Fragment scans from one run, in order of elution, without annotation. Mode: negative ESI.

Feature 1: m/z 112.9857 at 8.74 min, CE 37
71.4261:999 68.9958:779 99.3134:229 84.9905:216 85.6033:213 70.3201:201 78.5595:183 85.0505:176

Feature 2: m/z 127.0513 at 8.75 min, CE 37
126.9051:999

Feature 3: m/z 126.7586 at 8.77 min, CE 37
126.9050:999 127.0494:6

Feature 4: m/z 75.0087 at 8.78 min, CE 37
75.0087:999 72.9932:67 72.1832:15

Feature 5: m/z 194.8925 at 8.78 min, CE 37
126.9051:999 75.0088:85 194.8924:35 177.0408:25

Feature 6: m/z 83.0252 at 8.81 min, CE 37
83.0252:999 72.6458:25 53.9189:17 50.7980:17 50.9726:15 62.4620:15 66.1568:15 62.2295:14

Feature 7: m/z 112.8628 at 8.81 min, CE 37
68.9957:999 84.9908:391 84.9252:104 81.0678:87

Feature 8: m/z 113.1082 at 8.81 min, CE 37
68.9959:999 84.9909:463 92.3800:91 62.3871:89 54.2637:78 53.2854:75

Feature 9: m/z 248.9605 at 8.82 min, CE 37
112.9857:999 98.9491:675 126.9051:76

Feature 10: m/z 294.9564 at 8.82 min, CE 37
126.9050:999 70.5508:27 294.9575:20

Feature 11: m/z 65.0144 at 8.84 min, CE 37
65.0145:999 64.0067:49

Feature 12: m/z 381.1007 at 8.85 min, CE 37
126.9050:999 145.0619:72

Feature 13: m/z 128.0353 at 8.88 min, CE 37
128.0354:999 82.0297:32 72.6198:26 121.2014:25 110.0449:25 123.5622:22 78.3269:22 92.7364:20

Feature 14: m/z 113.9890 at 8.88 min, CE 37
73.2767:999 103.3000:867 56.1088:754

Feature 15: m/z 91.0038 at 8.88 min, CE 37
50.0032:999 69.9491:674 60.8127:627

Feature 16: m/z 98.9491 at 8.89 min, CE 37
98.9492:999 82.9543:42

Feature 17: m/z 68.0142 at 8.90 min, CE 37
68.0142:999 50.0033:988

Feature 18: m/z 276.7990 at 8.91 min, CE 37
126.9051:999 276.7994:786

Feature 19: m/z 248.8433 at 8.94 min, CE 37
98.9491:999 112.9857:824 248.8439:155 126.9053:82

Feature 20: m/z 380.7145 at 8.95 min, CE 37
126.9052:999 380.7150:119 145.0621:92 313.1138:27 127.0515:22

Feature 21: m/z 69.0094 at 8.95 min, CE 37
69.0095:999 51.0067:41 64.4694:21 57.0353:21 54.7384:21 63.7879:21 62.8708:20

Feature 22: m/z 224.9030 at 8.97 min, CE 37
126.9051:999 224.9032:23

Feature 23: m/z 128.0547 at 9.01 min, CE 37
82.0297:999 110.0449:435 85.0490:423 69.9601:346

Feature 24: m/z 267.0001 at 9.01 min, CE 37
98.9492:999

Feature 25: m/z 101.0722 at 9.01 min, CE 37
84.9512:999

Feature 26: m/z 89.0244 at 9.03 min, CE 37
89.0244:999 72.7120:128 66.3527:73

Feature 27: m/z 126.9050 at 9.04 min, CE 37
126.9050:999

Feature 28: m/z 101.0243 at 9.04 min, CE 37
84.9512:999

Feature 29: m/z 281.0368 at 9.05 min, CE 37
146.0655:999 214.0530:523 145.0619:373 50.0721:72

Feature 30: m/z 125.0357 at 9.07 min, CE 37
98.8722:999 98.9380:999 73.9832:959 89.0155:959 86.0332:935 89.9621:935 99.0271:930 56.0644:916 59.8966:892 80.9028:854 125.0355:817 87.0607:816 58.9524:780

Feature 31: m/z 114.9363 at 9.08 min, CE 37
114.9363:999 72.1818:42 73.0406:31 81.6890:19

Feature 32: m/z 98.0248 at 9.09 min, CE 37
98.0248:999 65.4205:467 51.9050:397

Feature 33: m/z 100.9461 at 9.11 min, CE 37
100.9461:999 84.9512:43

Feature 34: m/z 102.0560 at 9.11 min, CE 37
102.0560:999 72.2336:313 72.2300:246 79.2925:221 61.4821:217 51.0574:208 82.5345:186

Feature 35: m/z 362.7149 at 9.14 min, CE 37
126.9050:999 362.7155:746 195.0506:54 236.2349:41 141.0449:39 219.2538:36 121.0580:35 161.1557:34 104.8672:32 61.9662:28

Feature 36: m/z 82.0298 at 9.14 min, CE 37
82.0298:999 62.3036:111 77.2820:109 58.0715:106 57.5475:103

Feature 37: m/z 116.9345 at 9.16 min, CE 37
116.9349:999 90.0098:447 73.0294:439 61.9381:56 102.8952:50

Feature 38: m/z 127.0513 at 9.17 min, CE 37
126.9051:999

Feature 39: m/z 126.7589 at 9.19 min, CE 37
126.9049:999 127.0512:8

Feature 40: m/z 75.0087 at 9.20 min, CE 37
75.0088:999 72.9931:67 72.1834:10

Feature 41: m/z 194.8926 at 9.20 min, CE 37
126.9050:999 75.0087:167 177.0406:78 127.0514:49 59.0138:46 129.0196:41 194.8928:35

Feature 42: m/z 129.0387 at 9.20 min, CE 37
129.0384:999 106.9030:133 73.6964:126

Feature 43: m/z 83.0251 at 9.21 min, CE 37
83.0251:999 70.6799:123 80.3373:15 67.2686:12

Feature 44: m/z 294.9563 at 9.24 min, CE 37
126.9052:999 294.9563:22

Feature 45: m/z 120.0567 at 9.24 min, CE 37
120.0568:999 72.0482:79 83.1673:43 90.7327:43 52.2320:41 110.6590:40

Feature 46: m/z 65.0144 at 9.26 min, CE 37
65.0145:999 64.0067:65

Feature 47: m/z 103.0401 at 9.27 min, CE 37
59.0137:999 59.3905:42 103.0396:41

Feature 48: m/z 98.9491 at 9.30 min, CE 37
98.9491:999 82.9542:42

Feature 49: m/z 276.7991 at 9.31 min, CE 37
126.9051:999 276.7995:711

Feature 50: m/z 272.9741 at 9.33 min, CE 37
145.0623:999 205.0181:413 72.0642:348 246.0251:211 72.0609:210 111.1330:199

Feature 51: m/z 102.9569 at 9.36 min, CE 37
59.0137:999 67.8954:36

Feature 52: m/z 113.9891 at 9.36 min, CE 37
70.0727:999 100.0774:930 57.9120:864

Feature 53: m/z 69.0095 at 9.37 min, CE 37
69.0095:999 51.0067:42 65.3594:27 61.6527:25

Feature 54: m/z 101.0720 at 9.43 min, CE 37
84.9512:999

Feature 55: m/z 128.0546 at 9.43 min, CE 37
82.0297:999 85.0488:447 84.0455:307

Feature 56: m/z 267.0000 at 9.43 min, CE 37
98.9491:999

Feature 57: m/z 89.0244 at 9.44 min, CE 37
89.0245:999 70.9076:107 68.5328:83 73.9703:78 62.2499:75

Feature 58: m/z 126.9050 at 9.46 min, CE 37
126.9052:999 127.0513:6

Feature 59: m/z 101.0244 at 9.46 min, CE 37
84.9512:999

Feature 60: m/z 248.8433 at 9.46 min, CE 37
98.9492:999 248.8434:195 112.9858:171 126.9050:98 167.0272:20

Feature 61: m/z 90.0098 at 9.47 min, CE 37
90.0097:999 72.6898:142 70.3072:119 61.0644:113 51.0929:113

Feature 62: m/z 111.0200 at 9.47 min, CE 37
111.0199:999 64.0193:774 55.8938:501

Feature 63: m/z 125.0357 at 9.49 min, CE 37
71.5169:999 51.2721:890 115.4553:779

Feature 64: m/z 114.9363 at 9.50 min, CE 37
114.9364:999 73.0407:43 56.0269:21

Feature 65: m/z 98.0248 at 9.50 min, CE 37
98.0250:999 77.9749:646 51.8481:506 67.9372:470

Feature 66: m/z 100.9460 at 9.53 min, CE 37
100.9462:999 84.9512:42 57.0344:7

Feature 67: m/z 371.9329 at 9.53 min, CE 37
126.9051:999 339.7954:23 80.9942:23

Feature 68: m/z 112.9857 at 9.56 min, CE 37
68.9956:999 72.2306:139 95.6485:80 52.6235:76 61.6286:72

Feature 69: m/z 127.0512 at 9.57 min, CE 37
126.9051:999

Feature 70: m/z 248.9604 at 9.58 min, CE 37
98.9490:999 112.9857:148 126.9050:117

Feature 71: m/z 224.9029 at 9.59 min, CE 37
126.9050:999

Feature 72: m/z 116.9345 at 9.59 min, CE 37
116.9347:999 73.0295:611 90.0098:405 65.0146:68

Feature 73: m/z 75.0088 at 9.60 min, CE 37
75.0088:999 72.9931:75

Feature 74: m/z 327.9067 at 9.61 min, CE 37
126.9051:999 56.6420:22 69.0643:21

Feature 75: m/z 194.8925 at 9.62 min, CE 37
126.9050:999 194.8925:33

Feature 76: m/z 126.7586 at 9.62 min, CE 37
126.9050:999 127.0494:5

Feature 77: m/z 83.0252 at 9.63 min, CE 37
83.0252:999 71.6168:50 66.8487:17 58.6569:13 59.7354:12

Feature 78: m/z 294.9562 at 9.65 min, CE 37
126.9051:999 294.9568:23

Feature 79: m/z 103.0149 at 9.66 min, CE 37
59.0137:999 66.4241:32 50.5345:32 72.3157:26

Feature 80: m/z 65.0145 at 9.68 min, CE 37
65.0145:999 64.0066:66 64.9597:8 65.0676:7

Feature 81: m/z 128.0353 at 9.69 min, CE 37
128.0354:999 58.5375:45 122.5467:42 123.2724:40 59.7420:39 69.7944:34 69.2222:33 108.0719:32 125.6341:31

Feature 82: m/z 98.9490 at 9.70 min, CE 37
98.9491:999 82.9542:47

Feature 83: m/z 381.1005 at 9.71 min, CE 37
126.9051:999 145.0619:20

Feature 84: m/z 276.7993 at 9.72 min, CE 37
126.9051:999 276.7994:840

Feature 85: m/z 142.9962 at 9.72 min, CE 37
75.0088:999 116.0255:105 50.0114:65

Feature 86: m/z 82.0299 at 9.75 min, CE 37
82.0297:999 64.0971:138 76.0338:127

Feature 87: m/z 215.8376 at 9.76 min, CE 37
215.8378:999 126.9050:520 105.9708:21 102.9018:18

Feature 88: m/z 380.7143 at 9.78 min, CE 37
126.9051:999 380.7149:127

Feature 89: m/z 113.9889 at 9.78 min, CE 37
71.1124:999 108.3379:174 52.1094:156 95.5763:156 97.9948:154 65.6562:149 56.1688:132

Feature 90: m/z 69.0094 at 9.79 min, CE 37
69.0096:999 51.0068:30

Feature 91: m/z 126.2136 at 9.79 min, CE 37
108.2181:999 65.0698:918 82.4189:898 59.5119:867 52.7079:842

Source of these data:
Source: Mus musculus
Acquired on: Thermo Q Exactive Plus Orbitrap
Preparation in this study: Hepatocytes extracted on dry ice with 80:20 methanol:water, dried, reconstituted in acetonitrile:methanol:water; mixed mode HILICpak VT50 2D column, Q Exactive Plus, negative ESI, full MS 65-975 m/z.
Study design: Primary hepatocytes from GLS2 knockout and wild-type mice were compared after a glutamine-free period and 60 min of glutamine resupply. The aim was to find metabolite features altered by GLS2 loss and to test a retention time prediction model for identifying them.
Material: primary hepatocytes
Genotype: GLS2 knockout
Time: 60 min after glutamine
Treatment: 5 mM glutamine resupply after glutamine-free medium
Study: GLS2KO vs WT mouse hepatocytes
Accession: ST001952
